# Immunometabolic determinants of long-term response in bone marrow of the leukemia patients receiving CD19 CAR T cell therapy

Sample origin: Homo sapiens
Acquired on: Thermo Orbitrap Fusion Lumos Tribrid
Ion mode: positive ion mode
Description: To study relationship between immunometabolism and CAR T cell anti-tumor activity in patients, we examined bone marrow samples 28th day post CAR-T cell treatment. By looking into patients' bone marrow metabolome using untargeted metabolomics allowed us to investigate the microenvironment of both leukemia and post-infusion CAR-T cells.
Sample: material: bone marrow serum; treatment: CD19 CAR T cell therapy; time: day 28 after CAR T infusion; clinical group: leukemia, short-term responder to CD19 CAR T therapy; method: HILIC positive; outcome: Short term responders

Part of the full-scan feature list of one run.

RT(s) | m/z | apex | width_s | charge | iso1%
209 | 336.326 | 2.7e5 | 34 | - | -
209 | 496.383 | 2.5e5 | 16 | - | -
209 | 767.540 | 1.8e5 | 11 | - | -
210 | 114.091 | 1.0e6 | 10 | - | -
210 | 86.060 | 1.0e6 | 3 | - | -
210 | 244.191 | 6.4e5 | 42 | - | -
210 | 270.103 | 4.5e5 | 35 | - | -
210 | 191.070 | 2.4e5 | 23 | - | -
210 | 146.060 | 2.2e5 | 45 | - | -
210 | 225.112 | 1.7e5 | 21 | - | -
211 | 177.066 | 2.2e5 | 43 | - | -
211 | 162.055 | 3.2e5 | 21 | - | -
211 | 205.134 | 3.1e5 | 38 | - | -
211 | 242.212 | 1.9e5 | 32 | - | -
211 | 130.086 | 1.8e5 | 26 | - | -
213 | 97.076 | 8.3e5 | 34 | - | -
213 | 663.454 | 5.7e5 | 37 | - | -
213 | 362.157 | 3.2e5 | 39 | - | -
213 | 168.983 | 1.7e5 | 34 | - | -
213 | 272.150 | 1.7e5 | 45 | - | -
214 | 380.168 | 5.5e5 | 46 | - | -
214 | 283.104 | 4.8e5 | 16 | - | -
214 | 740.522 | 4.4e5 | 15 | 1 | 52
214 | 148.060 | 4.3e5 | 53 | - | -
214 | 354.337 | 2.2e5 | 36 | - | -
214 | 363.180 | 1.9e5 | 45 | - | -
214 | 450.051 | 1.8e5 | 10 | - | -
214 | 706.538 | 3.8e5 | 17 | 1 | 50
214 | 264.146 | 3.6e5 | 37 | - | -
214 | 250.025 | 2.5e5 | 37 | - | -
215 | 114.066 | 8.0e5 | 5 | - | -
215 | 261.160 | 3.4e5 | 41 | - | -
215 | 480.308 | 3.1e5 | 35 | 1 | 28
215 | 301.090 | 2.0e5 | 35 | - | -
217 | 151.061 | 1.3e6 | 18 | - | -
217 | 146.980 | 5.7e5 | 124 | - | -
217 | 242.284 | 1.8e5 | 29 | - | -
217 | 116.107 | 1.7e5 | 34 | - | -
217 | 496.305 | 2.5e5 | 8 | - | -
217 | 80.049 | 2.3e5 | 40 | - | -
